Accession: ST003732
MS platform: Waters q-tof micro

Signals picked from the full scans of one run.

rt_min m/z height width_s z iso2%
7.94 943.773 1.5e3 2 - -
7.95 1051.913 2.4e3 4 1 -
7.95 882.738 1.7e3 3 - -
7.95 904.825 5.4e3 8 - -
7.95 864.777 2.9e3 2 - -
7.95 549.482 1.8e3 2 - -
7.96 645.559 3.8e3 3 1 -
7.96 872.704 1.8e3 6 - -
7.96 882.786 5.2e3 2 1 -
7.96 640.602 5.2e3 3 1 11
7.96 575.504 3.2e3 3 - -
7.96 697.599 2.5e3 1 - -
7.97 698.592 1.6e3 2 - -
7.97 918.834 1.5e3 3 - -
7.98 603.535 2.9e3 10 - -
7.98 549.509 1.5e3 2 - -
7.98 912.803 7.2e3 9 - -
7.98 577.519 3.9e3 7 - -
7.98 549.488 3.8e3 3 - -
7.98 856.731 2.4e3 2 - -
7.98 943.834 1.9e3 1 - -
7.98 147.117 1.5e3 3 - -
7.98 135.117 1.4e3 4 - -
7.98 161.133 2.4e3 4 - -
7.98 668.623 1.9e3 2 - -
7.98 909.806 1.4e3 2 - -
7.99 864.786 1.2e4 3 1 -
7.99 878.807 6.4e3 6 - -
7.99 551.504 2.4e3 4 1 -
7.99 964.838 2.0e3 3 - -
7.99 857.769 2.0e3 4 - -
7.99 666.620 1.1e4 3 1 -
7.99 671.574 6.8e3 3 1 15
7.99 550.489 1.5e3 4 - -
8.00 938.817 4.5e3 8 - -
8.00 860.767 2.0e3 3 - -
8.00 940.821 2.0e3 3 - -
8.00 908.770 1.8e3 2 - -
8.00 948.737 1.6e3 2 - -
8.00 838.770 3.6e3 3 - -
8.00 998.854 2.3e3 3 1 -
8.00 940.830 2.3e3 2 - -
8.00 817.667 5.9e3 2 1 18
8.00 523.472 2.3e3 3 - -
8.01 882.761 3.8e3 1 - -
8.01 981.810 1.7e3 2 - -
8.01 976.834 9.1e3 12 1 -
8.02 603.536 1.9e3 1 - -
8.02 1003.836 1.8e3 1 - -
8.02 697.590 7.9e3 3 1 16
8.02 981.787 2.2e3 3 1 -
8.02 992.857 2.0e3 2 - -
8.02 882.781 1.9e3 4 - -
8.02 917.755 1.5e3 2 - -
8.03 713.559 2.3e3 2 1 -
8.03 664.470 2.1e3 2 - -
8.03 997.759 1.4e3 4 1 -
8.04 971.847 1.4e3 2 - -
8.04 941.829 1.1e4 7 1 -
8.04 955.774 6.9e3 3 1 -
8.04 991.840 3.1e3 4 1 -
8.04 934.819 1.8e3 3 - -
8.04 971.746 4.1e3 3 1 -
8.05 970.856 3.3e3 3 1 25
8.05 959.809 2.6e3 1 - -
8.05 938.808 1.9e3 2 - -
8.05 946.751 2.5e3 2 - -
8.05 911.741 2.2e3 6 - -
8.05 966.830 2.0e3 3 - -
8.05 886.777 2.0e3 2 - -
8.06 929.756 6.1e3 2 1 -
8.06 945.735 3.9e3 2 - -
8.06 912.793 3.0e3 2 - -
8.06 909.811 1.5e3 2 - -
8.06 981.862 3.4e3 7 - -
8.06 883.730 2.0e3 2 - -
8.06 723.606 9.3e3 2 1 15
8.06 806.758 2.0e3 6 - -
8.07 959.794 3.6e3 8 - -
8.07 1065.908 1.4e3 2 1 -
8.07 993.860 5.8e3 7 1 -
8.07 980.861 4.5e3 3 - -
8.07 739.580 4.3e3 3 1 -
8.07 780.743 4.1e3 3 1 -
8.07 801.678 1.8e3 3 - -
8.07 912.803 1.6e3 1 - -
8.07 1065.929 1.5e3 2 - -
8.08 908.799 2.4e3 7 - -
8.08 960.826 2.3e3 3 1 -
8.08 812.765 1.4e3 2 1 -
8.08 909.728 4.5e3 2 - -
8.08 507.479 2.4e3 3 - -
8.08 842.726 2.1e3 2 1 -
8.08 577.522 1.7e3 4 - -
8.08 1064.897 1.6e3 5 - -
8.08 893.758 7.6e3 6 1 -
8.08 807.759 1.6e3 4 - -
8.08 950.749 1.4e3 3 - -
8.09 816.716 1.9e3 2 - -
8.09 892.819 1.5e3 3 - -
8.09 967.844 1.1e4 6 1 26
8.09 930.837 3.7e3 8 - -
8.09 785.702 3.2e3 3 1 -
8.09 999.773 2.7e3 4 1 -
8.09 481.461 5.5e3 3 1 -
8.09 980.856 4.4e3 6 - -
8.09 907.765 3.8e3 4 - -
8.09 869.761 2.1e3 2 - -
8.09 881.742 2.0e3 2 - -
8.09 507.470 1.9e3 1 - -
8.09 760.699 1.9e3 1 - -
8.09 976.845 1.5e3 2 - -
8.09 737.706 1.4e3 2 - -
8.10 883.717 8.4e3 4 1 29
8.10 909.734 4.8e3 5 1 -
8.10 891.813 3.6e3 5 - -
8.10 754.729 3.2e3 2 1 20
8.10 186.222 1.7e3 14 - -
8.10 832.773 1.6e3 2 1 -
8.10 795.769 1.4e3 2 - -
8.10 934.817 3.4e3 3 1 -
8.10 775.656 1.8e3 1 1 -
8.10 906.761 9.4e3 5 - -
8.10 759.684 4.0e3 3 1 -
8.10 865.793 3.2e3 6 - -
8.11 978.849 9.0e3 7 1 -
8.11 744.665 6.4e3 3 1 -
8.11 839.797 2.0e3 3 - -
8.11 894.745 1.6e3 3 - -
8.12 841.726 1.1e4 3 1 19
8.12 1038.884 1.0e4 3 1 30
8.12 857.700 5.8e3 3 1 25
8.12 983.806 3.9e3 3 1 -
8.12 722.518 1.9e3 6 - -
8.12 1000.787 1.6e3 5 - -
8.13 877.790 4.0e3 2 - -
8.13 749.618 2.1e3 3 1 -
8.13 908.804 1.0e4 3 1 -
8.13 913.763 4.9e3 4 - -
8.13 815.706 3.8e3 2 1 -
8.13 973.762 9.1e3 7 1 35
8.13 949.840 2.1e3 3 - -
8.13 936.833 1.9e3 5 - -
8.13 984.800 1.8e3 2 - -
8.14 929.735 3.1e3 4 1 -
8.14 831.688 2.9e3 3 1 -
8.14 1004.865 2.8e3 11 1 -
8.14 945.788 1.5e3 1 - -
8.14 883.790 4.9e3 4 - -
8.14 1019.875 1.4e3 6 1 -
8.15 887.748 5.1e3 3 - -
8.15 930.834 2.7e3 2 - -
8.15 983.806 2.4e3 3 - -
8.15 102.128 2.7e3 7 - -
8.15 1005.874 2.1e3 1 - -
8.15 1000.776 1.6e3 3 - -
8.15 923.828 1.6e3 2 - -
8.15 903.722 2.7e3 3 1 -
8.15 918.837 1.4e3 2 - -
8.16 930.730 1.5e3 2 - -
8.16 984.831 1.4e3 1 - -
8.16 961.763 1.6e3 4 1 -
8.16 936.748 1.5e3 4 - -
8.17 945.776 1.5e3 3 - -
8.17 934.794 2.6e3 2 - -
8.17 920.779 2.5e3 5 - -
8.17 722.510 1.4e3 8 - -
8.17 940.833 5.2e3 7 - -
8.17 983.793 1.8e3 2 - -
8.18 834.790 4.0e3 3 1 -
8.18 935.744 2.5e3 6 - -
8.18 914.813 8.5e3 8 - -
8.18 919.776 3.3e3 6 - -
8.18 936.816 2.9e3 1 - -
8.18 839.747 1.8e3 1 1 -
8.18 960.823 1.7e3 3 - -
8.18 813.735 1.5e3 2 1 -
8.18 1079.946 1.7e3 3 - -
8.19 808.774 3.6e3 2 1 -
8.19 1005.872 1.7e3 1 - -
8.19 910.812 3.8e3 4 - -
8.20 890.812 2.1e3 1 - -
8.20 981.876 1.5e3 1 - -
8.20 966.848 2.5e3 6 - -
8.20 938.842 1.5e3 3 - -
8.21 900.727 2.5e3 2 - -
8.21 958.874 2.7e3 4 - -
8.21 857.774 2.0e3 2 1 -
8.21 1053.925 1.9e3 2 1 34
8.22 949.756 6.8e3 8 1 -
8.22 603.535 3.3e3 4 1 -
8.22 980.863 1.9e3 1 - -
8.22 932.859 7.2e3 4 1 -
8.22 915.780 2.8e3 2 - -
8.22 935.804 2.0e3 2 - -
8.22 790.560 1.7e3 12 - -
8.22 910.820 1.0e4 3 1 28
8.23 969.861 4.4e3 13 - -
8.23 961.833 1.9e3 2 - -
8.23 971.876 1.6e3 2 - -
8.23 907.867 1.8e3 3 - -
8.23 912.809 1.5e3 2 - -
8.23 832.774 1.4e3 3 - -
8.24 578.521 3.1e3 2 - -
8.24 1005.872 1.6e3 2 - -
8.24 884.800 1.2e4 3 1 22
8.24 880.820 1.1e4 3 - -
8.24 894.811 2.2e3 2 - -
8.24 890.773 1.9e3 1 - -
8.24 577.520 8.1e3 4 1 -
8.24 946.856 1.5e3 2 - -
8.25 889.763 2.1e3 2 1 -
8.25 859.775 1.9e3 3 - -
8.25 920.830 1.8e3 1 - -
8.25 894.823 2.4e3 1 - -
8.26 551.505 1.1e4 3 1 -
8.26 579.529 1.6e3 4 - -
8.26 937.851 1.4e3 3 - -
8.26 967.843 1.4e3 1 - -
8.27 858.763 3.8e3 2 - -
8.27 900.735 1.4e3 2 - -
8.27 689.557 1.8e3 1 - -
8.28 858.783 3.5e3 2 1 -
8.28 229.196 1.9e3 4 - -
8.28 203.181 3.1e3 4 - -
8.29 1019.953 7.0e3 2 1 36
8.29 147.118 4.8e3 3 1 -
8.29 259.243 2.9e3 4 1 -
8.29 219.211 2.4e3 2 - -
8.29 287.272 2.4e3 3 - -
8.29 215.180 2.2e3 3 - -
8.29 163.148 1.4e3 3 - -
8.30 161.133 8.4e3 4 1 -
8.30 699.606 6.1e3 4 1 -
8.30 243.212 4.7e3 2 - -
8.30 149.133 4.1e3 3 - -
8.30 175.149 3.8e3 3 - -
8.30 257.226 3.2e3 3 - -
8.30 189.164 2.8e3 3 - -
8.30 273.259 1.9e3 3 - -
8.30 217.196 1.8e3 3 1 -
8.30 862.814 1.4e3 2 - -
8.30 694.652 1.0e4 3 1 19
8.30 663.454 8.8e3 10 1 14
8.30 135.117 4.6e3 3 1 -
8.30 960.807 4.1e3 1 - -
8.30 233.226 2.1e3 2 - -
8.30 962.834 1.9e3 1 - -
8.30 109.102 1.7e3 3 - -
8.31 980.865 1.0e4 7 1 -
8.31 952.834 5.2e3 3 1 -
8.31 985.811 1.9e3 1 - -
8.31 205.196 1.4e3 4 - -
8.31 934.796 7.4e3 8 - -
8.31 642.619 4.1e3 2 1 -
8.31 561.524 2.8e3 2 1 -
8.31 817.765 2.4e3 3 - -
8.31 647.572 2.3e3 2 1 -
8.32 383.330 1.7e3 4 - -
8.32 563.540 3.6e3 5 1 -
8.32 935.794 2.2e3 7 - -
8.32 720.667 9.5e3 3 1 17
8.32 982.873 4.1e3 6 - -
8.32 1006.883 3.6e3 4 - -
8.32 857.757 1.9e3 2 - -
8.33 911.838 2.2e3 2 - -
8.33 883.759 1.9e3 2 - -
8.33 959.806 1.1e4 3 1 -
8.33 839.789 7.0e3 1 - -
8.33 840.751 5.1e3 1 - -
8.33 922.789 2.9e3 4 - -
8.33 741.597 1.7e3 3 1 -
8.33 909.811 1.7e3 2 - -
8.33 896.778 7.5e3 4 1 -
8.33 860.806 5.9e3 5 1 50
8.33 725.622 5.2e3 3 1 19
8.33 751.638 3.1e3 3 1 21
8.33 537.529 3.0e3 2 - -
8.33 913.749 1.6e3 5 1 -
8.34 746.682 8.3e3 2 1 -
8.34 995.876 3.5e3 3 1 -
8.34 970.865 2.9e3 5 - -
8.34 875.818 2.7e3 6 - -
8.34 721.499 2.2e3 1 - -
8.34 888.822 1.4e3 5 - -
8.34 813.731 9.6e3 3 1 16
8.34 535.507 5.9e3 3 1 -
8.34 921.789 4.6e3 5 - -
8.34 975.777 4.2e3 5 1 -
8.34 919.842 2.9e3 2 - -
8.34 911.823 2.4e3 2 - -
8.34 958.864 2.4e3 4 - -
8.34 937.760 2.3e3 4 - -
8.34 915.768 2.0e3 3 - -
8.34 901.827 1.8e3 3 - -
8.34 853.802 1.4e3 1 - -
8.34 895.773 1.2e4 4 - -
8.34 721.665 2.3e3 1 - -
8.34 830.699 1.9e3 2 1 -
8.34 1032.895 1.5e3 3 1 -
8.34 897.719 1.5e3 4 - -
8.35 933.789 9.6e3 11 - -
8.35 911.748 5.6e3 3 1 -
8.35 829.710 4.8e3 3 1 24
8.35 836.798 4.4e3 4 1 -
8.35 849.803 3.4e3 3 - -
8.35 791.751 3.0e3 3 1 22
8.35 1007.886 2.1e3 4 1 -
8.35 815.750 1.5e3 2 - -
8.35 721.510 3.4e3 1 - -
8.35 935.820 1.8e3 2 - -
8.36 537.521 4.1e3 4 1 11
8.36 950.764 3.3e3 3 - -
8.36 1066.911 2.0e3 3 1 -
8.36 859.718 1.5e3 1 - -
8.36 787.713 4.5e3 2 1 -
8.36 509.492 4.1e3 2 1 -
8.36 1040.896 2.7e3 3 1 -
8.36 938.768 2.0e3 3 - -
8.36 935.778 1.5e3 2 - -
8.36 765.731 1.4e3 3 1 -
8.36 869.757 1.1e4 3 1 -
8.36 885.733 6.2e3 3 1 29
8.36 782.760 3.2e3 2 1 -
8.37 772.697 3.0e3 3 1 -
8.37 803.680 1.4e3 2 - -
8.37 840.760 5.1e3 2 - -
8.37 884.806 3.0e3 3 - -
8.37 985.824 2.8e3 5 1 -
8.37 777.649 1.4e3 2 1 -
8.37 942.845 4.6e3 5 - -
8.37 1066.922 1.8e3 1 - -
8.38 664.459 2.5e3 5 - -
8.38 856.726 2.3e3 1 - -
8.38 1001.787 1.7e3 4 - -
8.38 941.791 2.2e3 3 - -
8.38 957.775 1.4e3 2 - -
8.38 751.632 1.4e3 2 - -
8.38 838.786 1.2e4 3 - -
8.38 839.778 9.2e3 2 - -
8.38 859.719 3.2e3 2 1 24
8.38 383.369 3.0e3 3 - -
8.38 968.859 1.9e3 5 - -
8.39 907.760 4.3e3 5 1 -
8.39 893.806 1.8e3 4 - -
8.39 843.744 5.5e3 5 1 18
8.39 882.745 1.5e3 3 - -
8.39 931.752 1.7e3 4 1 -
8.40 936.830 6.1e3 3 1 -
8.40 915.779 3.5e3 3 1 -
8.40 879.802 1.8e3 2 - -
8.40 911.831 3.2e3 2 - -
8.40 867.781 2.1e3 3 1 -
8.40 947.805 2.0e3 6 - -
8.41 953.864 2.2e3 4 - -
8.41 857.752 1.9e3 1 - -
8.41 939.843 1.9e3 4 - -
8.41 867.766 1.5e3 3 - -
8.41 917.806 7.5e3 3 1 -
8.41 911.818 3.4e3 2 - -
8.41 883.754 1.5e3 3 - -
8.41 917.797 5.9e3 2 1 -
8.41 942.848 4.5e3 3 - -
8.41 862.816 3.2e3 4 - -
8.42 865.812 2.2e3 2 - -
8.42 959.896 1.5e3 1 - -
8.42 948.811 1.4e3 2 - -
8.42 912.834 8.0e3 6 - -
8.42 933.869 4.2e3 1 - -
8.42 841.757 1.7e3 9 - -
8.42 836.807 4.2e3 2 - -
8.42 969.854 2.1e3 3 1 -
8.42 863.821 1.8e3 3 - -
8.42 857.732 1.7e3 3 - -
8.43 934.776 2.8e3 2 - -
8.43 927.851 1.5e3 3 - -
8.43 971.876 9.5e3 4 - -
8.43 913.839 5.4e3 6 1 -
8.43 892.773 1.9e3 2 - -
8.43 938.828 2.7e3 2 - -
8.43 837.802 1.6e3 3 - -
8.43 927.866 1.4e3 2 - -
8.44 997.888 1.7e3 11 1 30
8.44 943.864 1.4e3 1 - -
8.44 943.807 1.4e3 3 - -
8.44 886.820 7.7e3 2 1 25
8.44 972.877 6.4e3 4 1 -
8.44 977.792 3.3e3 8 - -
8.44 869.791 1.4e3 3 - -
8.44 962.825 3.6e3 10 1 -
8.44 978.780 1.9e3 4 - -
8.45 721.505 3.1e3 9 - -
8.45 939.853 2.5e3 2 1 -
8.45 960.890 2.2e3 4 - -
8.47 822.793 1.8e3 2 1 -
8.47 960.915 1.4e3 4 - -
8.47 984.884 2.4e3 4 - -
8.47 1032.886 1.5e3 3 1 -
8.47 902.755 3.3e3 2 1 -
8.47 938.849 2.8e3 1 - -
